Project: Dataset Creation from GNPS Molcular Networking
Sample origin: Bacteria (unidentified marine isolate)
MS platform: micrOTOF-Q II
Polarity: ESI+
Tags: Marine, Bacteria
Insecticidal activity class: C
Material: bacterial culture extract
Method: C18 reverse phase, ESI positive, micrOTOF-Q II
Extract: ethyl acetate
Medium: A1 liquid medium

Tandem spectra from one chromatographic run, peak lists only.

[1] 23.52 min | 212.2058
strong (>30%): 95.0803 115.0593 105.0655 97.0590 105.0205 128.1017 140.0966 93.0635
medium (5-30%): 99.0584 153.0706 114.0329 155.0599 98.0558 137.0692 138.1146 107.0920 181.0369 95.0070

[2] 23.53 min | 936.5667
strong (>30%): 336.2474 371.1626 105.0630 558.3288 555.8433 653.2114 548.3480 640.3166 522.4130 644.3773 414.2680 417.3780 523.4203 430.1420 825.5262 385.2545 655.0825 668.3794 396.1549 502.0742 508.3887 614.0108

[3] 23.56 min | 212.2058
strong (>30%): 115.0547 95.0802 114.0865 97.0649 121.0936 105.0646 111.0809
medium (5-30%): 116.0798 94.0640 102.0916 135.1130 125.0963 138.1190 140.0424 101.0909 164.9108 145.1059 107.0312 99.0577
weak (<5%): 182.8107

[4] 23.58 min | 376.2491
strong (>30%): 120.0423 358.2386
medium (5-30%): 105.0667 340.2598 92.0424 359.2365 357.2942 342.2480 360.2503 109.0992 121.0477 293.2047 103.0505
weak (<5%): 292.2246 97.0600 323.2542 374.2391 339.2513 328.2012 324.2245 95.0848 93.0617

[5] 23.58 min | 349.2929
strong (>30%): 331.2075 347.2704 303.2700 332.2932 108.0729 349.2947 281.0957 135.0861 110.0573 301.1635 281.2047 96.0847 91.0432 331.9978 126.1054 323.2302 280.2138 300.0773 306.9875 303.1537
medium (5-30%): 99.9997 150.1134

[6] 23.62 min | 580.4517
strong (>30%): 580.4515
medium (5-30%): 336.2481 578.4372 293.2079
weak (<5%): 294.2355 577.4380 309.2249 337.2560 295.2318 332.2297 510.3394 269.1939 562.3095 506.4005 267.1571 331.2261 318.0995 443.2710 502.1304 494.3913 522.3912 265.1613

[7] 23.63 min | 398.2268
strong (>30%): 382.2782 347.2596 111.0456 279.1870 329.2554
medium (5-30%): 396.2912 261.1976 352.2516 97.9988 279.2752 114.1117 287.2395 259.0894 107.0792 363.2411 95.0774 121.0728 396.1668 284.1458 377.2704 98.0631 381.2743

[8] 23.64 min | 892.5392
strong (>30%): 667.3445 440.1261 514.2769 742.3427 423.1649 551.4731 668.2367 782.2731 460.1104 791.2294 279.2242 301.1881 876.5504 877.5203 399.2042 523.4722 859.4448 546.3479 698.7405 701.5161 609.2477 621.2938

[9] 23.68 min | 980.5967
strong (>30%): 105.0735
medium (5-30%): 964.5593 336.2451 640.3652 273.1533 963.5607 117.0866 331.2152 738.3012 506.3734 593.1877 609.2748 373.2102 453.2718 545.2586 724.2761 736.8809 751.3668 289.1536 303.1886 311.2371 854.8768

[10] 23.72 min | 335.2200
strong (>30%): 335.2242
medium (5-30%): 319.1775 274.1073
weak (<5%): 319.3297 276.2316 105.0742 288.1145 261.1034 106.0648 262.1882 293.1897 199.1168 263.3210 280.1376 329.2076 317.1618 272.1965 300.1491 128.0461 154.0044 303.2045 281.1406

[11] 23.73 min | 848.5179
strong (>30%): 299.2554
medium (5-30%): 105.0699 365.1513 446.1357 547.3614 329.2027 368.3155 751.4677 539.1284 601.1592 361.9113 759.3920 485.3359 413.3845 748.2449 729.4289 848.5234 371.1026 621.2458 312.1133 429.2881 564.2219

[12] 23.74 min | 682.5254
strong (>30%): 355.2612 373.2713
medium (5-30%): 356.2644 647.4838 611.4670 629.4732 648.4785 374.2714 630.4793 398.2263 612.4587
weak (<5%): 109.1033 307.2212 547.4172 336.2498 680.3456 391.2772 107.0902 337.2512 279.1980 430.2931 549.3093

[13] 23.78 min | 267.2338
strong (>30%): 95.0827 97.0975 109.0962 105.0685 107.0848 111.0752
medium (5-30%): 93.0637 91.0513 101.0614 119.1043 125.0854 132.0971 110.1088 158.1310 92.0520 153.9783 121.1147 179.1324 133.1033 136.0597 94.0637 113.0537

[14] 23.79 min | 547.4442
strong (>30%): 547.4406
medium (5-30%): 355.2633 356.2720 545.4029
weak (<5%): 506.4313 280.2244 290.2085 264.1934 413.2640 266.2112 374.2631 357.2669 265.1882 338.2487 373.3006 281.2345 105.0763 263.1812 358.2557 95.0791 291.1990 312.2210

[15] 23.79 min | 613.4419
strong (>30%): 329.2051
medium (5-30%): 330.2092 356.0738 355.0697 357.0643
weak (<5%): 611.1860 299.0562 331.2140 358.0685 300.0617 540.4094

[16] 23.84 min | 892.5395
strong (>30%): 329.2050
medium (5-30%): 613.4641 747.1021 611.4195 810.3566 131.0459 506.3621 562.3470 575.2972 326.0708 684.1110 673.0936 482.2074 602.3393 877.4874 110.1152 609.2474 281.1096 105.0706 387.2604 781.3467 337.1291

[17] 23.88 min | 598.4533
strong (>30%): 581.4161 329.2044
medium (5-30%): 117.0889 360.1679 596.4334 367.2682 307.2333 353.1896 115.0769 311.2623 331.2252 295.2393 317.1449 582.4304 340.1682 99.0768 316.1152 386.7822 461.3391 583.4203 291.2280 294.2406

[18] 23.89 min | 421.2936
strong (>30%): 421.2974
medium (5-30%): 105.0635 419.3097 95.0810 271.2278 405.2759 109.0994 336.2157 110.0622 356.2502 291.1108 99.0409 401.2702 303.0862 358.1307 335.2737 337.2252 261.1815 158.0681 306.1362 404.3325 334.1604

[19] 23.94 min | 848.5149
strong (>30%): 105.0683 848.5062 299.2514 832.4973 121.0645 409.2815 106.0674 300.2621 164.0697 537.2799 623.2849 422.3223 832.6844 301.2537 317.0362 738.3367 406.2311 831.5031 580.4501 538.2946 313.2844
medium (5-30%): 381.1205

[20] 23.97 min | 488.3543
strong (>30%): 471.3242 359.2101 277.2115 470.2956 360.2094
medium (5-30%): 133.0846 321.2358 414.2678 472.2972 297.1631 278.2247 271.1529 473.3467 121.0639 322.2378 486.3607 327.2240 252.2341 455.3557 453.2852 427.3091
weak (<5%): 93.0624

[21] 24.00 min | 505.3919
strong (>30%): 505.3914 503.4297
medium (5-30%): 436.2382 355.2660 486.4022
weak (<5%): 437.2497 468.4059 487.4145 434.2972 347.2057 367.1609 315.2392 121.0975 250.1508 307.2321 413.3986 266.0583 309.2291 107.0754 335.1173 291.1856 321.1939

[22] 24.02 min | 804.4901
strong (>30%): 804.4811 105.0694 788.4595
medium (5-30%): 787.4594 789.4761 683.4033 684.4036 509.3503 785.6539 134.0860 313.1619 445.2650 705.4683 668.3425 693.4542 515.3195 353.2217 522.2418 685.3789 107.0775 331.2176 329.2119

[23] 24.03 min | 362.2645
strong (>30%): 105.0663 91.0530
medium (5-30%): 114.0923 107.0799 93.0685 111.0482 97.0665 343.2001 327.2216 360.3725 290.1423 344.2350 100.0675 103.0524 113.0587 106.0738 163.0697 284.2565 326.3008 346.0751 346.2173 305.1525

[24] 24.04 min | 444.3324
strong (>30%): 315.1793 427.2975
medium (5-30%): 307.2278 407.3006 321.2391 428.2960 399.2403 316.1772 330.2334 271.1521 277.2128 442.3044 442.4273 135.1146 322.2455 308.2301 157.1147 329.2202
weak (<5%): 119.0434 125.0802 369.2338 134.0847

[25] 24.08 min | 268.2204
strong (>30%): 95.0824 111.1066 91.0554 107.0819 121.0927 98.9964 145.0992 115.0512 148.1249 135.1293 260.1401 176.1456 109.1036 93.0673 251.2014
medium (5-30%): 112.1054 97.0801 105.0684 110.1136 65.0949 112.8593 187.8776

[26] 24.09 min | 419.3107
strong (>30%): 302.1047 295.2233 389.2377 105.0816 268.2588 107.0461 367.3181 293.2566 371.1511 349.2005 265.2124 294.2021 365.3051 103.0471 417.2777 137.0935 344.1101 316.2228
medium (5-30%): 343.2667 367.7132 97.0952 386.3200

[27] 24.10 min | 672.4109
strong (>30%): 655.3906 670.3802 425.3326 551.3201 615.4198 336.2522 348.2693 535.3932 669.3956 656.3856 462.3464 105.0708 537.3672 315.1953 325.2270 361.2165 413.2028 494.4959 657.3853 538.3861 301.0288 346.2802

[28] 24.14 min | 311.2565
strong (>30%): 267.2595 109.0969 105.0701 295.2661 91.0501 96.0808 293.1843 123.1113 296.2583 309.2470 277.2293 95.0812 93.0607 298.0904
medium (5-30%): 268.2437 128.0589 97.0974 121.1279 256.2626 249.2539 270.0482 263.0820

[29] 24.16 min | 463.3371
strong (>30%): 463.3412
medium (5-30%): 261.1819
weak (<5%): 325.2329 461.3358 120.0423 262.1982 447.3447 450.2467 95.0872 105.0617 263.0948 280.2309 410.2940 384.2215 126.0577 130.0811 274.1963 117.0886 339.2047 331.2050 284.2013 319.2213

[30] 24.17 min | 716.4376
strong (>30%): 716.4340 699.4050 105.0717 700.3996
medium (5-30%): 595.3443 299.2560 459.3102 373.2083 596.3500 714.5122 329.1821 524.4777 701.4168 351.2482 629.3809 121.0639 313.1756 420.2305 522.4285
weak (<5%): 632.4139 353.2159 560.4517

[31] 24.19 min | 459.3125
strong (>30%): 459.3058
medium (5-30%): 285.2455 303.2373 457.3260 443.3341 325.2357 353.1209 411.3181 367.1979 401.2739 405.3396 387.2813 327.2037 392.2071 343.8478 425.2970 315.2373 295.2443 399.0525 442.2986 270.1971 323.9767

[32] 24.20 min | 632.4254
strong (>30%): 632.4221
medium (5-30%): 629.4011 547.4341 268.2218
weak (<5%): 630.3987 105.0674 531.3472 365.2640 576.4225 496.2740 558.3823 600.4510 110.0628 577.4380 356.2982 554.7918 613.3882 322.1007 595.4254 628.9185 237.1780 303.2096

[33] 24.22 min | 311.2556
strong (>30%): 109.0987 95.0788
medium (5-30%): 105.0761 121.1031 123.1082 91.0501 107.0882 110.0965 277.2429 94.0637 309.1619 278.2128 231.9413 96.0829 111.1205 93.0572 295.2365 97.0568
weak (<5%): 267.0774 135.1097 259.1809 309.3101

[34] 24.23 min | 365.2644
strong (>30%): 365.2649
medium (5-30%): 363.2606
weak (<5%): 111.0387 359.9047 273.2215 327.1734 345.2161 347.2454 160.0755 278.2038 121.1014 276.2053 284.7909 255.2064 323.1792 303.2394 289.2050 115.0364 254.0888 303.1397 137.0503 235.0812

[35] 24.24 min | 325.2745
strong (>30%): 107.0819 323.2501 98.0658 293.1191 149.0917 278.1138 109.1030 153.0615 280.0815 294.0923 113.0332 291.2097 305.1519 296.1830 308.2923
medium (5-30%): 105.0578 294.2794 307.3600 308.0557 308.7179

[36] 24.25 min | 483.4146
strong (>30%): 481.3347 109.0964 268.2264 107.0870 95.0835 466.3784 238.2108 105.0742 421.2104 467.3865 295.2320 367.2512
medium (5-30%): 256.2149 119.0937 319.1347 345.2409 275.1512 461.2891 276.1181 98.9782 123.1122 322.9575

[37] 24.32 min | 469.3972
strong (>30%): 95.0796 434.3541 467.2524 107.0885 268.2662 240.1920 97.0616 109.1011 255.0791 280.2255 121.1025 448.1681 111.1179 119.1121 269.1950 272.1057 415.2095 269.3201 434.1729 450.3272 274.1399 105.0719

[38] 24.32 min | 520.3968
strong (>30%): 520.3948
medium (5-30%): 518.3749
weak (<5%): 288.0909 268.2545 270.0678 504.4388 505.4149 292.2152 488.3935 267.2518 118.0583 276.2316 290.2078 108.0766 354.2912 517.3703 282.1824 355.2691 517.5744 133.0959 459.3925 281.2148

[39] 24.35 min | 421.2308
strong (>30%): 321.1432 293.2374 404.1745
medium (5-30%): 419.3306 403.2649 278.2117 294.2337 110.0717 320.2504 322.1583 367.2936 398.1525 107.0822 119.0448 359.2680 401.2227 272.0858 384.2624 125.0599 169.0820 283.2391 304.1081

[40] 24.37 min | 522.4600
strong (>30%): 522.4549 520.3962
medium (5-30%): 268.2269 267.2409 504.4534
weak (<5%): 505.4481 107.0833 108.0796 288.0910 520.1741 387.2534 370.2426 487.4183 94.0591 122.0925 269.2317 109.0979

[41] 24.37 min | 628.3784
strong (>30%): 573.4139 591.4216 574.4159 555.4011 105.0665
medium (5-30%): 507.2920 592.4299 508.2977 537.3935 556.4053 611.3527 609.4201 333.2426 403.2292 626.4150 612.3559 625.3876 351.2489 106.0727 509.2945 473.3177 538.3908

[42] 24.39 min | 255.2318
strong (>30%): 114.0943 111.1088 96.0856 107.0822 159.1298 123.1251 108.0838 115.0946 95.0766 97.0606 101.0590 125.0867 154.0659
medium (5-30%): 133.1057 109.0953 142.1105 91.0497 130.1585 132.9937 117.0792 100.0859

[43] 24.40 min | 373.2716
strong (>30%): 105.0699
medium (5-30%): 371.2881 298.2334 100.0719 301.1706 293.2332 297.1791 281.1960 296.1765 354.2897 103.0498 311.2738 357.2572 253.1974 339.2374 106.0662 304.1497 311.1407 95.0793 337.2520 340.2409 355.1946

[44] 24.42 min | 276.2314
strong (>30%): 276.2305 91.0504
medium (5-30%): 105.0738 117.0664 119.0808 131.0846 92.0546 259.2105 95.0813
weak (<5%): 109.1150 121.1004 118.0757 97.0942 103.0549 157.0980 100.0698 102.0876 274.1196 107.0956 115.0469 132.0842 101.0723

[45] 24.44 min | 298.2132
strong (>30%): 298.2172 105.0632 95.0840 195.7917
medium (5-30%): 97.0985 91.0476 107.9629 278.1502 296.2018 282.2614 262.1443 262.0553 265.0063

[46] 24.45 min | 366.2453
strong (>30%): 366.2411 105.0653 213.8025 110.0656 109.1014 348.2754 140.1046 346.1664 266.0911 108.0929 305.0977 97.0150 119.0825 335.1354 126.0371 299.1154 284.1944 349.2034 135.1183 280.1856 318.1434 351.2094

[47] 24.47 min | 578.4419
strong (>30%): 578.4352
medium (5-30%): 576.4160 307.2245
weak (<5%): 351.2621 447.2505 522.4144 278.2047 468.2696 294.2480 448.2596 520.3834 339.2102 563.4789 133.1010 308.2206 298.2188 561.3710 384.2493 545.4092 151.1210 288.6864 499.2100

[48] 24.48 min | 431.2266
strong (>30%): 345.2043 401.1871 303.1511 290.1403 429.2930 315.1497 330.1749 360.1492 388.2287 373.1924 319.1170 336.1485 375.1568 118.0518 321.1276 415.2235 361.1595 288.1682 428.9592 417.2175 357.1867
medium (5-30%): 107.0985

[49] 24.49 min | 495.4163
strong (>30%): 495.4123
medium (5-30%): 493.3624 477.3904 267.2335
weak (<5%): 478.3945 105.0674 480.3994 107.0884 269.2110 460.3949 109.0975 376.2161 479.3808 442.3572 350.1563 97.0571 268.2405 95.0832 376.6553 493.5802 94.0619 340.2502

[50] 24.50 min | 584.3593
strong (>30%): 463.2686 105.0668 567.3217 548.4534 359.2036
medium (5-30%): 582.4332 312.2479 581.4423 549.4658 566.4852 564.4641 295.2430 568.3289 464.2727 282.2435 125.1001 294.2418 107.0844 95.0805 269.1495 311.2601 307.2188

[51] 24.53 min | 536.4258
strong (>30%): 536.4227
medium (5-30%): 534.4059 295.2218
weak (<5%): 533.3947 268.2243 419.2332 265.0992 308.2424 417.2553 404.2346 315.1702 297.2000 401.2790 395.2749 534.6055 283.0866 310.2245 447.2202 91.0515 269.2220 250.2171 296.2489

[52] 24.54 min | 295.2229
strong (>30%): 276.2357 295.2226 260.2091 277.2645 113.0928
medium (5-30%): 93.0688 267.0842 119.9490 110.1050 117.9605 76.0377 267.2053 279.1723 278.9194 132.0214 279.8497

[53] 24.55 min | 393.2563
strong (>30%): 393.2573 291.1959
medium (5-30%): 105.0660 391.2371 93.0596 269.1959
weak (<5%): 271.2074 279.1960 286.1275 121.0379 275.1214 330.2789 358.1498 375.2760 329.1623 376.1994 315.2229 295.2250 340.3472 371.3707 373.2736 345.2737

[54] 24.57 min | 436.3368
strong (>30%): 436.3364
medium (5-30%): 434.3193 419.3190
weak (<5%): 420.2981 317.1911 105.0653 296.2179 292.2206 280.2012 377.2400 291.1423 305.1364 389.3241 120.0816 297.1771 299.1643 287.1600 103.0552 366.9961 265.2833 164.9286 272.0652

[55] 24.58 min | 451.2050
strong (>30%): 391.1867
medium (5-30%): 392.1844 449.2779 105.0710 374.1542 393.1836 264.0775 307.2105 97.0592 415.2342 432.3745 436.1953 401.2110 99.0753 370.2492 121.0662 333.2053 150.0566 280.1730 335.1720 351.3162 267.1560

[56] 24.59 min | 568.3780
strong (>30%): 565.4347 277.2127 356.2952 294.2397 566.4480 291.2314 295.2295 323.2353 281.1950 534.4541 429.3001 436.3388 552.4492
medium (5-30%): 566.1552 434.2903 517.3641 109.1069 319.1171 296.0874 265.2019 350.1752 430.2789

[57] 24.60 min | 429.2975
strong (>30%): 429.2933
weak (<5%): 368.2561 413.2934 412.2818 395.2906 119.0490 427.3916 292.0840 295.2289 333.2842 133.1175 369.2552 118.0730 260.1041 375.1832 91.0440 125.0170 366.2845 278.2120 314.1917 144.0730 249.2319

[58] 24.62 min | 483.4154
strong (>30%): 109.1006 95.0798 105.0740 481.3402 466.3850 121.0954
medium (5-30%): 97.0981 119.0858 256.2365 270.2430 272.2257 268.2318 345.2004 311.7236 347.1840 359.7573 91.0501 153.1012 467.3856 123.0753 279.0941 294.2301

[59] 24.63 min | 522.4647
strong (>30%): 520.3987
medium (5-30%): 267.2371 268.2310 504.4561 505.4441 520.1871
weak (<5%): 288.0781 291.2265 105.0656 94.0628 95.0786 471.3987

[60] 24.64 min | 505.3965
strong (>30%): 505.3933
weak (<5%): 365.2571 278.2091 503.3566 295.2272 324.2339 490.2311 450.2516 371.3390 121.0983 388.2376 363.2775 487.3308 275.2773 353.2817 379.2153 447.2525 422.3109 263.0477 305.1498 459.3186 480.1604

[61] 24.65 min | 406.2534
strong (>30%): 105.0681 120.0418
medium (5-30%): 92.0489 121.0568 103.0499 323.2156 371.3018 391.2419 370.2266 388.2604 109.0609 306.2385
weak (<5%): 375.2298 99.0286 260.1444 95.0782 285.0026 327.1680 404.1738 79.1034 110.9856 279.2189

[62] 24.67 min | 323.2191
strong (>30%): 323.2187 105.0680
medium (5-30%): 103.0497 135.0751 118.0603
weak (<5%): 113.0564 111.0385 306.1751 91.0481 263.0871 273.1755 289.2082 263.2366 270.1402 95.0850 108.0762 311.3089 321.1699 104.0544 307.2700 98.0657 282.1600

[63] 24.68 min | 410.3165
strong (>30%): 410.3147
medium (5-30%): 393.2890
weak (<5%): 394.2901 365.2890 352.2627 135.0874 369.2847 109.0807 353.2730 395.2899 136.1181 287.2701 106.0629 370.2941 96.0737 343.1547
